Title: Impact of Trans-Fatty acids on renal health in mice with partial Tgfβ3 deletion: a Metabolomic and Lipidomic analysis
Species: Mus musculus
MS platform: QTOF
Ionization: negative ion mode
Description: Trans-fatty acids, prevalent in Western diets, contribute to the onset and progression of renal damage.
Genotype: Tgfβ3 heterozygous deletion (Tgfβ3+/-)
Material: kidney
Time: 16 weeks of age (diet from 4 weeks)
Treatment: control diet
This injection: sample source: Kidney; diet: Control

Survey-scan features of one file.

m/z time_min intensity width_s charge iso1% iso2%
452.279 2.62 9.8e4 7 1 21 3
255.233 2.62 7.4e3 13 1 19 -
520.266 2.62 5.1e3 7 1 21 -
255.011 2.70 5.8e3 184 - - -
540.332 2.72 1.6e5 12 1 25 5
480.310 2.72 2.5e4 12 1 26 5
478.294 2.72 1.1e4 8 - - -
458.004 2.72 7.4e3 156 - - -
592.300 2.72 4.3e3 11 1 26 -
608.319 2.73 6.0e3 11 1 29 9
383.983 2.75 2.2e4 485 1 28 -
294.994 2.77 4.4e3 189 - - -
532.022 2.78 4.3e3 477 - - -
460.283 2.82 5.9e3 8 1 27 -
321.211 2.82 4.6e3 8 1 22 -
496.269 2.85 2.2e4 22 1 24 6
498.193 2.88 4.0e3 7 1 31 -
180.974 2.90 9.4e3 584 - - -
522.193 2.90 3.8e3 7 1 28 -
264.966 2.93 4.3e3 508 - - -
478.295 2.95 9.6e4 8 1 22 -
391.226 2.95 5.3e3 12 1 23 -
546.281 2.95 4.2e3 8 1 31 -
281.249 2.97 4.8e3 9 1 24 -
546.192 2.98 4.1e3 8 1 32 -
566.347 3.10 1.7e4 14 1 34 8
423.252 3.15 7.6e3 16 1 25 -
522.284 3.17 4.8e3 23 1 32 -
436.284 3.18 2.6e4 9 1 25 -
599.320 3.38 1.3e4 10 1 30 8
480.310 3.48 2.2e4 9 1 26 5
526.352 3.50 5.0e3 20 1 34 8
462.300 3.55 1.9e4 9 1 26 6
500.208 3.63 8.5e3 8 1 27 8
463.209 3.78 5.8e3 8 1 25 -
395.220 3.78 5.7e3 9 1 25 -
327.234 3.80 1.0e5 8 1 21 3
548.297 3.80 8.2e3 10 1 29 7
504.182 3.80 4.9e3 9 1 34 -
473.163 3.80 4.5e3 8 1 35 22
480.311 3.82 2.0e5 9 1 22 4
283.264 3.82 8.5e3 11 1 26 -
580.233 3.82 4.2e3 8 1 27 -
303.233 3.87 7.8e4 8 1 20 3
439.209 3.87 6.7e3 8 1 23 -
480.182 3.87 6.5e3 9 1 32 -
794.949 3.87 6.0e3 260 - - -
449.163 3.87 5.1e3 9 1 29 -
371.221 3.87 4.9e3 9 1 22 -
437.212 3.87 4.0e3 9 1 27 -
494.160 3.88 5.4e3 8 1 34 -
415.209 3.88 5.2e3 9 1 29 26
456.182 3.88 4.6e3 8 - - -
470.160 3.88 4.4e3 9 1 29 15
465.207 3.88 3.9e3 9 1 33 -
413.212 3.88 3.8e3 9 1 26 -
279.233 3.90 1.0e4 8 1 20 -
568.363 4.00 6.3e4 17 1 28 7
508.341 4.00 9.8e3 14 1 29 -
437.268 4.05 1.3e4 28 1 25 -
524.301 4.07 1.3e5 26 1 25 5
624.223 4.07 3.9e3 27 - - -
546.282 4.08 6.8e3 28 1 34 -
623.217 4.08 5.2e3 30 - - -
419.257 4.32 1.2e4 14 1 27 -
391.208 4.38 1.0e4 10 1 19 -
255.233 4.38 7.2e3 10 1 21 -
417.208 4.38 5.8e3 10 1 26 -
401.164 4.38 4.6e3 12 1 29 27
432.182 4.40 6.6e3 10 1 23 -
446.162 4.40 5.4e3 10 1 23 -
389.213 4.40 3.8e3 10 1 24 -
451.283 4.62 7.5e3 21 - - -
464.315 4.63 1.5e4 12 1 28 9
329.249 4.65 9.8e3 8 1 23 -
472.178 4.88 5.1e3 11 1 24 -
443.223 4.88 4.1e3 10 1 29 -
281.249 4.90 1.2e4 10 1 22 -
417.224 4.90 6.4e3 12 1 24 -
458.198 4.90 5.1e3 10 1 28 -
427.179 4.90 4.6e3 11 1 24 28
502.224 4.97 1.5e4 9 1 26 8
473.274 4.97 4.7e3 8 1 30 -
492.195 4.98 6.4e3 8 1 34 33
465.306 5.53 1.4e5 11 1 26 8
533.292 5.53 7.0e3 11 1 29 11
206.988 5.73 3.9e3 26 - - -
180.988 6.08 4.0e3 35 - - -
419.240 6.23 5.3e3 11 1 23 -
460.213 6.25 4.3e3 11 1 26 -
474.193 6.25 4.2e3 11 1 26 -
445.239 6.25 3.9e3 12 1 25 -
283.264 6.27 6.9e3 12 1 25 -
252.997 6.98 3.9e3 179 - - -
180.988 7.32 4.3e3 189 - - -
281.010 7.48 7.9e3 295 - - -
355.029 7.52 1.1e4 294 1 27 -
373.954 7.68 9.5e3 183 - - -
328.956 9.07 4.3e3 182 - - -
375.951 9.15 4.0e3 180 - - -
93.909 9.38 3.8e3 16 - - -
547.323 9.40 5.9e4 12 1 34 6
566.247 9.40 3.8e4 12 1 35 38
521.323 9.40 2.8e4 11 1 29 -
994.936 9.40 1.3e4 138 - - -
112.986 9.40 1.1e4 674 - - -
162.983 9.40 8.4e3 418 - - -
519.327 9.40 7.4e3 11 1 26 -
576.276 9.40 7.2e3 12 1 36 12
146.939 9.40 6.7e3 764 - - -
533.343 9.40 6.3e3 11 1 33 -
190.929 9.40 5.6e3 380 - - -
887.671 9.40 5.5e3 10 1 67 23
485.274 9.40 4.2e3 12 - - -
118.993 9.40 3.9e3 53 - - -
560.215 9.40 3.9e3 16 1 32 -
556.218 9.42 3.0e4 14 1 31 62
174.956 9.42 1.5e4 533 - - -
206.974 9.42 1.1e4 389 1 8 -
91.912 9.42 9.6e3 21 - - -
134.988 9.42 5.1e3 557 - - -
130.966 9.43 8.1e3 655 - - -
145.931 9.43 5.6e3 128 - - -
178.978 9.43 5.0e3 530 - - -
329.030 9.93 4.4e3 178 1 29 -
281.010 10.00 6.8e3 231 - - -
355.029 10.02 9.9e3 176 - - -
776.499 10.03 2.5e4 15 1 44 16
904.600 10.13 8.9e3 15 1 52 19
328.956 10.63 4.2e3 166 - - -
922.610 10.85 8.6e3 14 1 61 20
865.502 11.31 1.1e4 16 1 62 17
778.515 11.33 3.8e4 14 1 46 16
906.616 11.36 1.3e4 14 1 52 18
813.537 11.41 4.3e3 30 - - -
745.551 11.45 5.0e4 30 1 42 11
817.502 11.45 5.4e3 24 1 52 20
841.502 11.45 3.9e3 15 1 54 18
254.937 11.68 3.9e3 236 - - -
116.929 11.70 8.2e3 995 - - -
447.975 11.75 4.0e3 233 - - -
338.984 11.76 5.6e3 248 - - -
733.550 11.80 5.9e3 28 1 49 13
375.951 11.86 4.7e3 165 1 28 -
744.562 12.08 6.5e3 12 - - -
580.495 12.18 1.8e4 15 1 41 10
373.954 12.23 9.8e3 175 - - -
383.983 12.41 2.2e4 245 1 28 -
867.518 12.41 4.8e3 19 1 52 -
458.003 12.46 6.9e3 243 - - -
532.021 12.48 4.5e3 242 - - -
799.532 12.48 4.1e3 25 - - -
951.526 12.48 4.0e3 29 1 44 22
815.554 12.50 3.8e4 24 1 42 -
883.538 12.50 1.1e4 40 - - -
892.488 12.50 6.5e3 25 1 80 38
878.515 12.50 4.3e3 26 1 45 -
747.569 12.51 5.6e5 23 1 41 8
687.545 12.51 1.7e4 24 1 43 11
877.523 12.51 3.9e3 26 - - -
760.492 12.53 1.9e4 20 1 47 -
884.542 12.56 4.4e3 35 - - -
819.515 12.63 4.9e3 33 1 59 23
712.492 12.65 9.0e3 18 1 40 -
736.493 12.66 3.7e4 18 1 43 11
294.994 12.80 4.1e3 246 - - -
750.530 12.88 1.1e4 32 1 43 -
99.926 12.90 1.2e4 1133 - - -
881.518 12.96 2.6e4 17 1 52 -
849.548 12.96 5.2e3 34 - - -
848.544 13.01 1.0e4 34 - - -
833.518 13.03 9.1e3 18 1 52 16
769.502 13.06 5.1e3 29 - - -
857.519 13.08 4.2e4 15 1 47 13
824.544 13.10 1.4e4 27 - - -
854.495 13.13 3.8e3 18 - - -
786.508 13.16 4.0e4 15 1 46 12
825.547 13.16 6.9e3 26 - - -
688.492 13.20 5.0e3 16 1 42 15
898.559 13.21 6.9e3 19 1 61 20
800.544 13.23 1.4e4 41 1 51 -
738.508 13.23 1.2e4 17 1 44 -
125.873 13.25 6.9e3 247 - - -
127.870 13.28 5.4e3 66 - - -
764.515 13.31 6.3e3 18 1 21 -
874.560 13.33 3.6e4 23 1 51 -
309.963 13.33 6.9e3 256 - - -
808.550 13.35 2.1e4 25 - - -
750.582 13.35 8.0e3 21 1 27 -
876.563 13.38 5.9e3 27 - - -
809.546 13.40 1.1e4 29 1 29 -
582.511 13.43 8.1e4 12 1 35 7
681.427 13.43 1.4e4 14 1 40 12
671.398 13.43 6.3e3 13 1 42 43
536.505 13.43 4.7e3 12 1 40 -
572.482 13.45 4.7e3 13 1 46 41
599.501 13.45 4.1e3 14 1 53 -
810.532 13.53 4.4e3 15 1 36 -
776.545 13.55 4.7e4 20 1 43 12
844.532 13.56 4.1e3 19 1 55 -
761.580 13.56 3.8e3 12 - - -
902.113 13.61 5.0e3 110 1 82 61
745.502 13.63 7.8e3 24 - - -
883.533 13.65 5.8e3 19 1 50 -
898.482 13.66 5.4e3 14 1 53 -
830.495 13.68 2.0e4 12 1 51 14
834.564 13.68 1.2e4 28 1 51 18
1027.508 13.68 4.7e3 16 1 62 -
762.510 13.70 3.5e5 12 1 42 10
918.548 13.70 4.5e4 16 1 49 -
986.534 13.70 9.6e3 15 1 57 -
840.531 13.70 5.1e3 16 1 51 -
850.564 13.71 8.3e5 19 1 53 13
859.533 13.73 3.8e3 23 1 60 17
980.514 13.75 4.2e3 34 1 47 18
714.508 13.78 4.9e4 15 1 39 9
874.483 13.85 7.3e3 21 - - -
738.511 13.86 5.2e5 16 1 42 9
802.563 13.86 3.0e5 33 1 44 10
1044.932 13.86 1.2e4 284 1 24 -
165.041 13.86 5.3e3 240 - - -
884.435 13.86 5.2e3 19 - - -
806.496 13.88 3.2e4 26 1 46 -
883.430 13.90 4.6e3 18 - - -
149.008 13.95 7.9e3 369 - - -
805.569 13.95 6.1e3 33 - - -
870.547 13.96 1.4e4 36 - - -
826.563 13.98 5.2e5 28 1 46 -
894.548 13.98 2.4e4 29 1 53 -
962.534 14.08 5.6e3 33 - - -
770.514 14.10 6.2e4 14 1 51 -
871.549 14.10 7.9e3 36 1 35 10
838.499 14.10 4.4e3 16 1 64 -
867.540 14.10 3.9e3 22 - - -
822.565 14.11 6.1e3 22 1 58 22
858.562 14.13 4.5e3 20 - - -
782.497 14.18 2.8e4 36 1 44 -
788.526 14.26 2.7e5 12 1 45 12
746.513 14.26 2.2e4 12 1 45 13
856.511 14.26 1.8e4 11 1 48 16
843.540 14.26 1.1e4 16 1 50 -
924.495 14.26 4.8e3 29 1 66 -
860.580 14.28 8.8e3 16 1 50 18
690.507 14.30 7.8e3 14 1 40 11
876.576 14.31 3.4e4 18 1 54 -
775.597 14.31 1.9e4 16 1 47 14
721.502 14.31 1.1e4 27 - - -
808.511 14.35 6.5e3 60 1 48 -
740.524 14.36 7.6e4 17 1 40 12
901.501 14.40 4.0e3 21 - - -
764.526 14.43 5.2e5 16 1 44 10
832.511 14.43 2.9e4 20 1 49 13
910.451 14.43 5.3e3 18 1 43 28
900.498 14.45 7.2e3 24 - - -
909.446 14.45 4.9e3 16 - - -
778.563 14.48 5.4e5 29 1 42 -
846.548 14.48 2.8e4 30 1 43 14
768.538 14.50 4.7e3 32 1 41 -
718.538 14.51 9.2e3 39 - - -
914.534 14.51 6.8e3 30 - - -
852.577 14.55 1.2e5 31 1 45 -
920.562 14.56 8.0e3 29 1 54 18
719.542 14.56 3.8e3 30 - - -
828.576 14.60 9.9e4 28 1 46 -
192.993 14.61 5.5e3 193 - - -
776.531 14.61 4.7e3 14 1 50 -
896.562 14.63 6.9e3 29 1 52 -
814.501 14.70 1.6e4 13 1 65 -
791.541 14.70 7.5e3 11 1 47 -
882.487 14.70 4.7e3 13 1 70 -
864.574 14.70 3.9e3 20 - - -
746.515 14.71 2.4e5 13 1 72 -
752.523 14.76 1.8e4 12 1 48 16
816.573 14.80 4.5e3 16 1 47 -
698.512 14.83 1.2e4 16 1 45 -
840.578 14.83 5.5e3 27 1 47 18
722.515 14.86 3.4e5 14 1 42 9
909.550 14.86 4.3e4 16 1 49 14
858.489 14.86 6.3e3 15 1 46 24
868.441 14.86 4.1e3 17 1 53 27
784.510 14.86 3.9e3 30 - - -
790.507 14.88 2.1e4 15 1 53 13
810.565 14.88 1.8e4 24 - - -
716.523 14.91 2.8e4 19 1 42 -
811.568 14.93 9.4e3 24 - - -
861.550 14.95 1.3e4 19 1 51 17
776.558 14.98 5.5e3 37 1 53 -
836.584 15.01 4.2e5 30 1 48 12
885.552 15.05 3.0e5 18 1 47 12
904.568 15.05 2.2e4 33 1 53 17
953.536 15.06 1.1e4 20 1 52 22
839.591 15.06 9.2e3 45 - - -
972.554 15.06 6.0e3 34 - - -
804.578 15.08 2.6e5 30 1 43 11
872.563 15.08 1.5e4 31 - - -
940.549 15.08 4.1e3 35 1 51 25
873.566 15.13 7.3e3 33 1 30 9
772.530 15.21 2.4e5 14 1 44 11
840.516 15.21 1.7e4 16 1 50 18
908.505 15.21 5.7e3 16 - - -
610.541 15.23 4.9e3 12 1 39 -
788.580 15.25 7.7e3 34 1 49 -
812.581 15.26 3.3e4 25 1 48 14
860.580 15.31 1.6e4 18 1 59 -
748.529 15.36 1.1e5 13 1 43 11
816.516 15.36 8.8e3 14 1 47 18
725.531 15.38 5.7e3 16 1 28 -
790.541 15.45 2.7e5 10 1 46 11
858.526 15.45 2.1e4 10 1 46 -
926.513 15.45 6.2e3 10 1 46 -
936.467 15.46 4.0e3 11 1 45 26
862.596 15.48 3.6e4 12 1 48 14
760.519 15.48 8.0e3 29 1 46 -
946.578 15.50 5.0e3 44 1 55 -
742.540 15.51 9.2e4 12 1 42 11
878.592 15.51 6.6e4 32 1 50 -
239.060 15.55 1.0e4 395 - - -
980.454 15.56 4.1e3 31 - - -
902.513 15.58 1.6e4 27 1 50 17
913.470 15.58 6.0e3 21 - - -
834.528 15.60 1.0e5 25 1 45 12
896.496 15.60 5.7e3 24 1 79 38
766.542 15.61 1.2e6 17 1 47 11
911.461 15.61 1.2e4 22 - - -
912.466 15.63 1.3e4 22 - - -
224.029 15.63 8.0e3 336 - - -
866.464 15.63 4.1e3 16 1 64 -
223.028 15.75 4.0e4 383 - - -
91.022 15.75 6.5e3 305 - - -
736.528 15.75 5.2e3 20 1 52 16
765.584 15.76 5.6e3 47 - - -
887.564 15.78 1.8e4 24 1 53 -
898.578 15.81 7.7e3 45 - - -
830.593 15.83 1.1e5 39 1 45 13
764.580 15.83 1.2e4 45 - - -
833.514 15.83 6.2e3 46 - - -
225.026 15.83 5.4e3 270 - - -
854.594 15.88 2.0e5 32 1 47 12
922.578 15.88 1.4e4 39 - - -
1014.708 15.88 4.9e3 13 1 52 26
810.531 15.91 1.6e5 43 1 44 11
786.529 15.91 1.2e4 50 - - -
923.581 15.95 7.3e3 36 - - -
900.500 15.95 4.3e3 57 - - -
700.529 15.96 3.4e4 19 1 45 14
136.984 15.96 4.7e3 114 - - -
180.974 15.98 4.8e3 235 - - -
860.589 16.01 9.2e3 17 1 51 -
794.564 16.01 4.2e3 57 - - -
832.510 16.03 1.3e4 47 - - -
162.983 16.06 5.9e3 119 - - -
787.532 16.06 5.4e3 49 1 36 -
862.660 16.08 6.8e3 12 1 47 16
899.580 16.08 4.0e3 48 1 44 -
816.656 16.10 7.2e3 12 1 49 17
206.973 16.10 6.4e3 122 - - -
853.643 16.16 4.2e3 25 - - -
1005.053 16.20 6.9e3 12 2 112 -
753.473 16.23 6.8e3 16 1 47 -
772.398 16.23 6.0e3 18 1 46 42
727.474 16.23 4.8e3 15 - - -
886.607 16.25 1.3e4 16 1 53 -
782.426 16.25 4.6e3 17 1 50 20
788.577 16.25 4.4e3 33 - - -
803.628 16.33 2.2e4 22 1 54 -
774.546 16.40 2.3e5 13 1 44 10
842.531 16.41 1.9e4 14 1 50 16
910.518 16.41 6.2e3 14 1 53 23
792.556 16.43 2.3e4 14 1 50 -
790.596 16.43 2.0e4 43 1 50 -
1175.775 16.46 4.3e3 12 1 80 33
780.555 16.48 1.0e4 15 1 46 20
806.591 16.50 2.4e4 38 1 47 16
726.544 16.55 1.2e4 22 1 46 -
818.532 16.58 2.2e4 17 1 47 15
886.521 16.58 6.9e3 18 - - -
750.546 16.60 2.5e5 16 1 44 10
878.603 16.61 7.7e4 15 1 48 27
744.555 16.61 1.9e4 18 1 48 15
946.587 16.61 4.4e3 18 1 55 42
813.545 16.63 4.1e3 50 - - -
857.609 16.66 9.4e3 42 - - -
798.413 16.76 6.1e3 18 1 46 42
753.558 16.78 5.6e3 30 1 30 -
779.489 16.80 6.3e3 16 1 51 16
808.442 16.80 4.2e3 17 1 49 20
753.490 16.80 3.8e3 17 - - -
1032.719 16.83 7.4e3 12 1 68 -
788.385 16.83 4.1e3 21 1 49 -
794.570 16.88 1.9e4 16 1 48 16
638.573 16.93 6.3e3 12 1 47 13
777.559 16.95 5.4e3 47 - - -
874.603 16.96 4.2e3 17 1 53 -
832.608 17.06 6.4e4 31 1 47 14
862.605 17.08 1.3e4 17 1 56 97
900.594 17.08 6.5e3 34 1 53 19
829.645 17.10 3.4e4 24 1 53 16
1016.725 17.21 2.9e4 12 1 59 21
849.669 17.21 5.7e3 31 - - -
755.489 17.25 5.7e3 16 1 47 15
